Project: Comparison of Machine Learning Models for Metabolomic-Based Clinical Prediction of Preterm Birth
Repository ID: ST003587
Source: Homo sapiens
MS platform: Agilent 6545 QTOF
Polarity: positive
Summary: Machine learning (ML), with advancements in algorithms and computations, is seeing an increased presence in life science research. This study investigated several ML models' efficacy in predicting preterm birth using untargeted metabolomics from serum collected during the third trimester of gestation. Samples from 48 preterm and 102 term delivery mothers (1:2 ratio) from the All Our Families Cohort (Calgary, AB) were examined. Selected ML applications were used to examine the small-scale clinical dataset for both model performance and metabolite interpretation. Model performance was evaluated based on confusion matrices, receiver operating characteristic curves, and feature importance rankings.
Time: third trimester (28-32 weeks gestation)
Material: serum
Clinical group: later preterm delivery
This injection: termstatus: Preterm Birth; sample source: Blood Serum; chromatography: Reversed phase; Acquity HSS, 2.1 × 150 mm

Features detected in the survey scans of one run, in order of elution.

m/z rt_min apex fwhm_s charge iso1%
178.088 9.42 1.6e3 4 - -
439.264 9.42 1.1e3 4 - -
281.172 9.42 9.3e2 4 - -
378.158 9.42 8.7e2 4 - -
366.165 9.43 1.7e3 3 - -
291.156 9.43 1.1e3 4 - -
217.158 9.43 9.3e2 3 - -
551.383 9.43 8.0e2 2 - -
228.101 9.43 6.3e2 4 - -
393.122 9.43 5.6e2 4 - -
573.365 9.43 5.0e2 3 - -
298.177 9.44 1.8e3 4 1 21
220.133 9.44 1.2e3 4 - -
336.195 9.44 9.9e2 2 2 37
329.207 9.44 9.1e2 6 - -
315.682 9.44 6.4e2 3 - -
231.174 9.44 5.7e2 2 - -
303.154 9.44 4.7e2 5 - -
219.115 9.44 3.4e3 4 2 31
161.096 9.44 3.0e3 3 - -
259.168 9.44 2.0e3 5 1 15
391.187 9.44 1.5e3 4 - -
505.817 9.44 1.2e3 11 2 36
360.147 9.44 1.1e3 4 - -
234.185 9.44 7.4e2 3 - -
367.208 9.45 2.6e3 3 1 18
367.170 9.45 5.9e2 4 - -
485.145 9.45 8.3e2 4 - -
660.487 9.46 6.4e2 11 - -
250.179 9.46 5.1e2 4 - -
505.315 9.46 2.4e3 13 - -
305.208 9.46 1.1e3 15 - -
478.292 9.46 5.1e2 3 - -
666.445 9.47 1.1e3 10 - -
332.330 9.47 5.7e2 5 - -
502.838 9.47 9.7e2 12 2 66
337.104 9.48 1.8e3 4 1 26
227.200 9.49 5.3e2 4 - -
387.270 9.49 8.6e2 6 - -
249.182 9.50 2.4e3 5 - -
319.224 9.51 7.1e2 17 - -
346.133 9.51 3.3e3 3 1 17
483.302 9.51 2.9e3 12 2 46
359.218 9.51 1.9e3 4 1 21
332.138 9.51 8.5e2 4 - -
368.115 9.52 2.9e3 4 1 17
317.172 9.52 5.6e2 5 - -
644.401 9.52 5.6e2 14 2 82
279.156 9.53 1.3e3 6 - -
480.825 9.53 1.2e3 12 - -
341.208 9.54 1.6e3 4 1 24
279.646 9.55 3.2e3 5 2 26
450.297 9.55 4.9e2 10 - -
209.153 9.56 7.4e2 4 - -
200.201 9.56 6.2e2 5 - -
481.326 9.56 5.9e2 14 - -
616.461 9.56 9.0e2 10 1 37
357.278 9.56 7.6e2 3 - -
504.305 9.57 5.3e2 5 - -
482.323 9.57 1.3e3 5 - -
566.320 9.57 8.9e2 5 - -
291.646 9.58 1.0e3 5 - -
622.890 9.58 6.1e2 13 - -
260.638 9.58 4.5e2 4 - -
544.338 9.59 2.7e3 5 1 27
619.911 9.59 4.5e2 12 2 84
622.389 9.60 9.3e2 13 - -
383.166 9.60 5.7e2 5 - -
461.289 9.60 3.2e3 12 2 53
458.812 9.60 1.5e3 11 - -
284.330 9.60 8.4e2 12 - -
377.192 9.60 4.7e2 4 - -
459.296 9.62 1.8e3 3 1 30
249.124 9.62 1.6e3 3 2 26
441.283 9.62 7.4e2 3 - -
497.241 9.62 5.8e2 4 - -
503.321 9.62 5.3e2 7 - -
503.258 9.62 8.9e2 3 - -
677.442 9.62 5.3e2 7 - -
359.219 9.63 1.2e3 3 - -
476.321 9.63 1.1e3 4 1 28
285.102 9.63 7.4e2 4 - -
485.309 9.63 6.7e2 6 - -
335.218 9.63 5.6e2 9 - -
547.284 9.63 5.0e2 4 - -
598.399 9.63 4.9e2 10 - -
250.179 9.63 6.1e2 16 - -
367.208 9.64 1.7e3 3 - -
448.289 9.64 1.3e3 3 - -
258.623 9.64 1.1e3 4 2 43
91.007 9.64 8.1e2 218 - -
363.177 9.64 6.1e2 5 - -
605.385 9.64 5.4e2 7 - -
311.126 9.64 4.7e2 3 - -
291.231 9.65 1.8e3 4 - -
500.273 9.65 1.3e3 3 1 28
597.898 9.65 6.5e2 12 - -
437.300 9.65 6.1e2 13 - -
123.044 9.65 5.5e2 3 - -
431.262 9.65 4.9e2 4 - -
119.959 9.65 4.8e2 28 - -
600.376 9.65 1.1e3 13 1 30
179.107 9.65 1.1e3 4 - -
572.435 9.66 8.9e2 10 - -
347.218 9.66 6.7e2 6 - -
855.562 9.66 6.3e2 11 1 42
235.169 9.66 6.0e2 4 - -
439.276 9.67 3.2e3 12 2 49
436.798 9.67 1.4e3 10 - -
524.274 9.67 9.4e2 3 - -
271.137 9.67 6.9e2 7 - -
270.623 9.67 6.3e2 4 - -
92.503 9.67 4.9e2 14 - -
600.877 9.67 7.8e2 11 2 44
440.279 9.67 5.1e2 14 - -
117.959 9.68 6.7e2 196 - -
428.285 9.68 4.6e2 11 - -
578.363 9.69 1.6e3 14 2 56
303.646 9.70 4.5e2 5 - -
200.201 9.71 1.1e3 4 - -
575.885 9.71 8.1e2 13 2 67
568.337 9.71 2.4e3 4 1 26
590.320 9.71 1.9e3 3 1 28
288.633 9.71 1.6e3 5 2 44
287.131 9.71 1.1e3 6 1 29
604.290 9.71 1.1e3 6 1 29
289.631 9.71 8.0e2 5 2 39
548.298 9.71 5.0e2 3 - -
539.312 9.72 2.5e3 3 2 59
287.633 9.72 9.3e2 5 2 35
558.293 9.72 7.7e2 3 1 47
600.278 9.72 6.2e2 4 - -
271.658 9.72 4.4e2 4 - -
546.796 9.72 4.3e2 3 2 77
610.308 9.72 1.8e3 4 1 27
627.297 9.72 1.5e3 3 1 33
551.813 9.72 5.5e2 4 - -
801.985 9.72 4.9e2 2 2 106
811.537 9.73 1.2e3 10 1 41
972.574 9.73 7.9e2 3 1 48
291.646 9.74 3.1e3 6 2 36
551.312 9.74 9.6e2 4 - -
280.649 9.75 7.9e2 5 - -
347.181 9.75 6.3e2 9 - -
299.218 9.75 4.7e2 4 - -
140.068 9.76 2.3e3 7 - -
556.349 9.76 2.0e3 14 - -
414.785 9.77 9.8e2 12 2 55
339.191 9.77 4.7e2 4 - -
255.175 9.77 4.4e2 3 - -
417.263 9.78 3.0e3 13 2 39
219.195 9.78 1.5e3 3 - -
326.377 9.78 1.1e3 5 1 26
236.221 9.78 6.0e2 4 - -
553.872 9.78 1.0e3 14 - -
273.109 9.79 1.9e3 4 - -
307.166 9.79 7.7e2 4 - -
528.409 9.79 6.0e2 10 - -
325.175 9.79 5.3e2 3 - -
314.341 9.79 4.5e2 8 - -
411.271 9.79 1.6e3 3 1 23
327.213 9.79 5.2e2 3 - -
291.192 9.80 8.7e2 6 - -
556.851 9.81 1.1e3 14 2 41
554.373 9.81 6.5e2 13 - -
352.199 9.81 5.4e2 3 - -
762.555 9.81 4.9e2 13 - -
534.365 9.81 1.1e3 11 - -
454.291 9.81 8.2e2 4 1 38
768.514 9.81 7.2e2 12 - -
535.339 9.81 5.9e2 11 - -
347.161 9.82 1.1e3 4 - -
453.281 9.83 5.2e2 6 - -
534.337 9.84 2.8e3 11 2 55
767.511 9.84 2.1e3 11 - -
737.500 9.84 1.3e3 8 1 38
279.195 9.84 1.0e3 3 - -
391.164 9.84 7.3e2 4 - -
395.250 9.84 2.7e3 10 2 38
531.859 9.84 1.3e3 11 2 62
315.231 9.85 4.4e2 3 - -
263.198 9.86 7.2e2 5 - -
392.772 9.86 5.4e2 10 - -
92.503 9.88 5.1e2 22 - -
501.332 9.88 4.6e2 14 - -
673.422 9.89 5.4e2 15 - -
339.213 9.89 2.2e3 3 1 18
267.647 9.90 2.4e3 4 - -
381.224 9.90 1.8e3 7 - -
121.966 9.90 4.8e2 25 - -
512.825 9.92 1.7e3 11 - -
509.845 9.92 1.6e3 12 2 58
268.148 9.92 6.5e2 4 - -
651.409 9.93 9.4e2 12 - -
373.237 9.93 7.1e2 6 - -
648.932 9.93 5.5e2 10 - -
315.194 9.94 1.2e3 3 1 20
367.245 9.94 1.0e3 4 - -
197.593 9.94 7.2e2 3 - -
274.180 9.95 1.3e3 4 - -
400.125 9.95 7.6e2 3 - -
489.338 9.96 2.4e3 8 1 29
718.529 9.96 7.2e2 11 - -
332.138 9.96 6.2e2 4 - -
651.911 9.96 5.9e2 14 - -
421.746 9.96 5.2e2 4 2 70
221.117 9.96 4.9e2 4 - -
218.106 9.96 4.8e2 5 - -
317.208 9.96 4.8e2 10 - -
331.187 9.96 3.4e3 5 1 21
185.588 9.96 2.3e3 4 2 25
249.184 9.96 1.8e3 4 - -
328.179 9.96 1.6e3 3 2 44
157.083 9.96 6.8e2 21 - -
349.168 9.96 5.9e2 3 - -
194.593 9.97 2.7e3 4 2 28
393.157 9.97 2.0e3 4 1 17
724.488 9.97 1.1e3 11 - -
451.265 9.97 6.4e2 3 - -
269.138 9.97 6.1e2 4 - -
165.054 9.97 5.5e2 4 - -
368.218 9.97 4.8e2 3 - -
215.106 9.97 2.4e3 4 2 28
206.101 9.97 1.5e3 4 2 30
332.221 9.97 1.5e3 4 - -
161.096 9.97 1.3e3 4 - -
546.354 9.97 7.8e2 4 - -
209.117 9.97 5.6e2 3 - -
670.314 9.97 5.3e2 2 - -
410.147 9.97 4.8e2 4 - -
297.240 9.97 4.6e2 5 - -
408.122 9.97 4.6e2 4 - -
107.966 9.97 4.4e2 8 - -
639.384 9.97 4.3e2 3 - -
370.258 9.98 1.6e3 4 1 23
443.182 9.98 5.0e2 17 - -
626.919 9.99 6.7e2 12 - -
490.812 9.99 2.0e3 11 - -
629.396 10.00 1.3e3 12 2 69
488.334 10.00 9.2e2 10 - -
570.354 10.00 4.5e2 5 - -
261.182 10.00 4.6e2 7 - -
269.208 10.01 4.6e2 13 - -
487.833 10.02 1.9e3 12 - -
476.274 10.02 2.0e3 4 1 23
490.335 10.02 1.3e3 3 - -
246.624 10.03 8.8e2 5 - -
511.256 10.03 5.6e2 3 - -
473.310 10.03 1.3e3 4 1 28
256.132 10.03 1.0e3 4 - -
534.361 10.03 7.1e2 4 - -
517.336 10.03 5.6e2 5 - -
479.319 10.04 5.4e2 11 - -
491.313 10.04 6.3e2 12 - -
327.192 10.05 8.6e2 6 - -
429.142 10.05 5.9e2 4 - -
465.820 10.06 1.7e3 13 - -
604.906 10.06 8.9e2 11 - -
674.503 10.07 7.1e2 10 - -
605.407 10.08 5.6e2 15 - -
607.383 10.08 1.6e3 12 2 65
466.321 10.08 8.7e2 11 - -
202.591 10.08 4.7e2 2 - -
505.310 10.09 4.6e2 7 - -
462.305 10.10 6.1e2 6 - -
913.603 10.10 5.1e2 10 - -
445.278 10.10 4.8e2 6 - -
586.373 10.11 4.8e2 13 - -
140.068 10.12 1.9e3 7 - -
297.146 10.12 1.3e3 7 2 42
962.591 10.12 5.4e2 2 - -
296.146 10.12 4.5e2 5 - -
515.312 10.12 2.3e3 4 2 48
586.307 10.12 1.5e3 5 - -
603.298 10.12 1.0e3 4 - -
991.669 10.12 6.7e2 3 1 52
295.645 10.12 5.9e2 5 - -
524.298 10.12 5.1e2 4 - -
580.291 10.13 1.1e3 6 1 35
576.278 10.13 5.2e2 5 - -
765.986 10.13 4.7e2 2 2 74
298.145 10.13 5.8e2 6 - -
445.312 10.14 7.2e2 7 - -
457.306 10.14 5.1e2 13 - -
587.311 10.14 4.5e2 4 - -
267.172 10.14 2.2e3 4 - -
98.984 10.14 8.9e2 4 - -
312.229 10.15 6.2e2 4 - -
582.893 10.16 1.1e3 12 2 60
292.654 10.16 1.3e3 6 2 36
435.293 10.16 4.5e2 12 - -
585.872 10.17 1.2e3 13 - -
250.178 10.17 4.6e2 46 - -
630.477 10.18 6.7e2 8 - -
585.370 10.19 1.9e3 14 - -
869.578 10.20 7.4e2 11 1 48
444.308 10.21 7.4e2 12 - -
563.859 10.22 1.4e3 14 - -
561.381 10.22 7.8e2 12 2 37
369.098 10.22 4.7e2 4 - -
343.223 10.23 1.9e3 4 1 24
443.806 10.23 1.7e3 12 - -
476.293 10.23 4.4e2 8 - -
563.357 10.24 2.4e3 13 - -
522.354 10.24 1.9e3 5 1 29
319.223 10.24 1.3e3 5 1 22
544.336 10.24 7.4e2 6 - -
560.880 10.24 1.5e3 11 1 19
280.654 10.24 7.7e2 4 - -
564.360 10.26 5.3e2 14 - -
552.364 10.26 4.8e2 11 - -
345.166 10.26 9.1e2 4 - -
680.431 10.27 6.3e2 12 - -
461.283 10.29 4.9e2 11 - -
204.138 10.29 1.1e3 4 - -
287.197 10.29 6.0e2 4 - -
243.135 10.29 4.6e2 6 - -
424.271 10.30 3.2e3 10 2 44
542.347 10.30 6.3e2 14 - -
825.552 10.31 1.2e3 11 - -
421.793 10.32 1.2e3 12 2 44
541.344 10.33 2.9e3 12 2 54
480.307 10.34 1.5e3 4 - -
502.289 10.34 4.9e2 5 - -
591.406 10.35 2.3e3 9 1 32
178.088 10.35 2.1e3 3 - -
538.866 10.35 1.4e3 12 2 56
655.939 10.35 5.6e2 11 - -
198.601 10.35 6.5e2 3 - -
166.580 10.35 6.0e2 3 - -
658.417 10.36 8.6e2 13 - -
312.361 10.36 5.4e2 20 - -
354.263 10.36 6.6e2 5 - -
291.160 10.36 4.6e2 2 - -
438.297 10.37 9.3e2 4 - -
393.157 10.37 8.8e2 3 - -
409.265 10.37 6.9e2 10 2 51
347.182 10.37 5.1e2 4 - -
178.590 10.37 4.9e2 3 - -
328.179 10.37 4.8e2 2 - -
460.278 10.37 4.6e2 3 - -
399.174 10.37 1.4e3 4 - -
224.093 10.37 6.3e2 3 - -
416.164 10.38 5.4e2 3 - -
249.184 10.39 1.2e3 3 - -
333.145 10.39 7.8e2 4 - -
658.919 10.39 6.1e2 13 - -
575.315 10.40 1.4e3 3 1 30
795.542 10.40 6.0e2 9 - -
285.153 10.40 3.4e3 3 2 31
519.331 10.40 3.1e3 13 1 23
576.409 10.40 2.4e3 3 1 27
513.341 10.40 2.3e3 3 1 24
569.299 10.40 1.5e3 3 1 34
365.134 10.40 8.5e2 4 - -
294.139 10.40 5.4e2 4 - -
781.526 10.41 1.6e3 11 - -
516.853 10.41 1.6e3 14 2 54
402.760 10.41 1.0e3 10 - -
587.271 10.41 6.7e2 3 - -
508.338 10.41 5.3e2 15 - -
636.404 10.42 1.2e3 13 2 64
263.198 10.42 1.5e3 6 - -
633.926 10.42 7.1e2 13 2 66
399.780 10.42 4.7e2 11 - -
341.208 10.43 5.5e2 10 - -
445.312 10.44 8.3e2 4 - -
782.530 10.44 6.2e2 10 - -
519.833 10.44 1.5e3 14 - -
289.641 10.44 8.4e2 5 2 39
509.307 10.44 5.7e2 4 - -
401.286 10.45 2.2e3 3 1 20
104.106 10.45 9.0e2 6 - -
402.258 10.46 1.7e3 13 - -
357.260 10.46 3.4e3 3 1 17
480.343 10.48 4.7e2 6 - -
503.258 10.49 1.1e3 3 1 35
497.242 10.49 9.8e2 4 - -
294.206 10.49 7.5e2 3 - -
482.359 10.49 7.3e2 7 - -
441.284 10.49 4.5e2 3 - -
322.236 10.50 2.5e3 3 1 19
249.124 10.50 2.0e3 4 2 32
221.117 10.50 4.7e2 4 - -
271.189 10.50 4.6e2 3 - -
498.321 10.50 5.4e2 13 - -
611.913 10.52 8.4e2 14 - -
497.820 10.52 1.6e3 13 - -
380.245 10.53 5.9e2 12 - -
494.841 10.53 1.6e3 13 2 53
614.391 10.53 1.6e3 13 2 62
497.318 10.54 3.2e3 12 - -
547.380 10.54 1.2e3 7 - -
737.500 10.55 2.1e3 11 1 33
612.415 10.57 5.7e2 14 - -
495.306 10.57 4.6e2 11 - -
397.197 10.58 4.6e2 3 - -
115.964 10.58 1.8e3 214 - -
732.544 10.58 4.6e2 10 - -
298.346 10.59 4.7e2 24 - -
